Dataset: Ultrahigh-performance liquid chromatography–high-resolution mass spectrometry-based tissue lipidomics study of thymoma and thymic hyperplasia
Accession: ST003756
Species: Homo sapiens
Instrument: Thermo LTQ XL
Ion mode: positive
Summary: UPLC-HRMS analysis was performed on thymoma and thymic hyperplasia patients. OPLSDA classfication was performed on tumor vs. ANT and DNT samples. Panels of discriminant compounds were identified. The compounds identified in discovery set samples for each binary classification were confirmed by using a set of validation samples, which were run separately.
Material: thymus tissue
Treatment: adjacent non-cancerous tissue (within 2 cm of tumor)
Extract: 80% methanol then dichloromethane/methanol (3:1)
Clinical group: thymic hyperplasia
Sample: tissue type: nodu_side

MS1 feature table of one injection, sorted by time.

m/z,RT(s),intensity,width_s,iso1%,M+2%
272.223,683,3.8e3,25,-,-
144.102,684,3.6e3,13,-,-
152.071,686,3.6e3,7,-,-
200.155,689,4.7e3,10,-,-
652.551,690,3.8e4,18,-,-
626.534,690,1.7e4,21,-,-
139.123,691,7.9e3,18,-,-
657.505,691,3.9e3,13,-,-
673.479,691,3.0e3,21,-,-
610.623,692,4.3e3,14,57,-
653.553,693,1.3e4,18,-,-
788.655,693,5.4e3,15,48,-
385.339,693,5.3e3,20,-,-
565.565,693,4.9e3,20,-,-
789.660,693,4.3e3,16,-,-
393.291,693,3.0e3,80,-,-
429.378,694,7.1e3,10,-,-
753.573,694,4.6e3,12,-,-
716.557,697,1.0e4,19,28,-
198.283,697,8.5e3,10,-,-
200.152,697,7.1e3,47,-,-
384.324,697,4.3e3,23,-,-
453.387,697,3.0e3,55,-,-
772.584,698,7.7e3,18,-,-
429.390,699,8.9e3,14,-,-
384.328,699,5.8e3,17,-,-
384.371,699,4.4e3,17,-,-
717.560,699,3.3e3,15,-,-
776.614,699,2.9e3,27,-,-
270.207,700,3.5e3,5,-,-
338.332,701,4.3e3,3,-,-
384.373,701,3.7e3,18,-,-
788.585,702,4.2e3,17,-,-
789.647,702,3.4e3,19,-,-
121.124,702,3.0e3,11,-,-
679.569,703,1.0e4,21,-,-
384.365,703,4.7e3,14,-,-
130.122,703,3.3e3,25,-,-
756.633,703,3.2e3,16,-,-
708.602,703,3.1e3,23,-,-
773.587,703,3.1e3,39,-,-
605.513,704,3.1e3,17,-,-
385.362,704,3.0e3,15,-,-
746.615,705,3.8e3,6,-,-
385.343,706,3.8e3,11,-,-
338.333,707,6.5e3,17,-,-
151.035,708,1.2e4,101,-,-
152.070,708,4.5e3,30,-,-
184.073,708,3.4e3,7,-,-
111.055,708,3.0e3,100,-,-
273.494,709,3.5e3,44,-,-
198.285,710,8.0e3,9,-,-
200.154,710,5.1e3,11,-,-
139.050,710,4.2e3,17,-,-
218.060,710,3.8e3,22,-,-
605.526,710,3.4e3,13,-,-
151.061,711,3.5e3,11,-,-
429.391,713,1.1e4,8,33,-
436.349,713,3.1e3,53,-,-
118.122,714,4.1e3,22,-,-
174.055,714,2.9e3,21,-,-
176.107,715,4.0e3,10,-,-
384.337,718,1.0e4,10,-,-
338.321,719,3.5e3,16,-,-
338.327,719,3.3e3,26,-,-
146.117,719,3.2e3,24,-,-
200.148,720,4.8e3,11,-,-
682.588,721,3.0e3,22,-,-
429.421,722,9.1e3,6,-,-
761.651,722,3.7e3,12,-,-
131.118,722,3.6e3,12,-,-
652.550,723,3.0e4,16,32,-
231.971,723,5.4e3,15,-,-
680.582,724,4.2e4,17,-,-
124.039,724,3.1e3,23,-,-
123.091,725,7.2e3,16,-,-
161.071,725,4.4e3,30,-,-
673.479,725,3.9e3,15,-,-
384.326,726,4.3e3,13,-,-
103.123,728,3.6e4,307,-,-
324.217,729,7.3e3,123,-,-
346.906,730,3.1e3,71,-,-
746.603,732,6.3e3,25,51,-
832.697,734,3.1e3,25,-,-
385.340,735,4.5e3,31,-,-
429.367,735,4.4e3,12,-,-
800.589,735,3.1e3,19,-,-
774.626,736,4.8e3,21,-,-
813.683,736,3.1e3,21,-,-
157.134,737,9.4e3,35,-,-
831.693,737,6.4e3,14,-,-
746.615,737,4.1e3,15,-,-
787.253,737,3.2e3,13,-,-
125.071,738,4.4e3,14,-,-
384.364,738,3.4e3,12,-,-
296.186,738,2.9e3,52,-,-
116.107,739,7.5e3,105,-,-
385.342,739,4.3e3,10,-,-
684.524,739,2.9e3,18,-,-
773.650,740,1.2e4,21,-,-
200.151,740,5.2e3,5,-,-
786.251,740,3.7e3,17,-,-
136.061,741,2.9e3,32,-,-
225.149,742,4.2e3,7,-,-
299.306,742,3.2e3,69,-,-
384.335,743,1.0e4,21,-,-
683.520,743,4.9e3,15,-,-
384.339,744,1.0e4,9,-,-
236.114,744,4.2e3,9,-,-
814.643,744,3.7e3,6,-,-
161.108,744,3.1e3,22,-,-
152.070,745,3.8e3,97,-,-
133.105,745,3.0e3,7,-,-
338.322,746,3.7e3,40,-,-
114.091,747,9.7e3,10,-,-
429.373,747,3.7e3,15,-,-
805.677,747,3.1e3,20,-,-
429.441,747,2.9e3,8,-,-
774.654,748,5.5e3,21,-,-
200.151,748,5.5e3,20,-,-
699.495,748,4.6e3,28,53,-
178.037,748,4.1e3,31,-,-
800.597,748,3.2e3,22,-,-
429.365,748,3.1e3,16,-,-
198.285,749,7.5e3,21,-,-
708.603,749,6.2e3,16,-,-
229.199,749,3.4e3,16,-,-
429.418,750,1.2e4,19,25,-
145.017,750,3.3e3,55,-,-
385.362,750,3.2e3,39,-,-
429.393,752,1.1e4,13,-,-
384.336,752,8.9e3,10,-,-
338.332,752,6.9e3,24,-,-
734.618,753,6.5e3,18,-,-
384.331,753,5.1e3,14,-,-
339.331,753,3.1e3,7,-,-
130.086,754,6.8e3,29,-,-
709.534,754,5.3e3,40,44,-
726.514,754,3.2e3,16,-,-
762.613,756,3.2e3,10,-,-
800.670,757,7.7e3,29,-,-
802.630,757,5.1e3,28,-,-
761.226,757,3.7e3,13,-,-
388.253,757,3.0e3,45,-,-
725.510,758,4.7e3,19,-,-
100.112,759,6.9e3,77,-,-
429.367,759,3.1e3,18,-,-
844.685,760,5.3e3,18,-,-
429.446,760,4.6e3,22,-,-
758.628,760,4.6e3,14,-,-
130.122,760,3.2e3,51,-,-
815.634,760,2.9e3,9,-,-
730.596,761,3.4e3,20,52,-
429.418,762,1.1e4,10,-,-
121.124,762,3.0e3,6,-,-
105.069,762,2.9e3,19,-,-
586.539,763,2.9e3,17,-,-
749.624,764,6.9e3,22,32,-
200.148,764,5.7e3,16,-,-
384.370,765,4.3e3,17,-,-
799.667,766,1.6e4,34,-,-
748.620,768,1.5e4,29,-,-
198.285,768,8.1e3,7,-,-
429.417,769,8.1e3,16,-,-
598.576,769,4.6e3,15,-,-
782.605,769,3.5e3,17,-,-
691.606,769,3.5e3,13,-,-
662.571,770,1.4e4,17,51,13
729.583,770,3.3e3,18,-,-
182.165,771,7.7e3,11,-,-
429.431,771,7.1e3,11,-,-
800.590,771,3.0e3,10,-,-
385.338,771,2.9e3,7,-,-
726.623,772,6.0e3,22,57,-
698.592,772,4.9e3,17,46,-
117.138,772,4.1e3,68,-,-
633.484,772,4.1e3,18,66,-
850.666,772,3.6e3,20,-,-
728.577,773,6.4e3,16,-,-
690.602,773,6.1e3,15,-,-
824.651,773,3.9e3,18,57,-
232.049,773,3.4e3,15,-,-
966.225,773,2.9e3,8,-,-
384.336,774,1.2e4,28,27,-
617.510,774,9.0e3,16,-,-
756.612,774,8.0e3,17,62,-
640.587,775,3.7e4,13,34,7
494.528,776,7.2e3,17,34,-
429.373,776,4.3e3,6,-,-
158.118,776,3.9e3,15,-,-
198.284,778,7.4e3,5,-,-
200.151,778,5.3e3,23,-,-
429.440,778,4.2e3,21,-,-
774.636,779,1.4e4,25,49,14
806.604,779,3.6e3,21,-,-
618.514,779,3.3e3,17,-,-
759.231,780,3.9e3,7,-,-
429.396,782,1.2e4,13,20,-
643.525,782,4.5e3,16,54,-
229.199,782,3.0e3,26,-,-
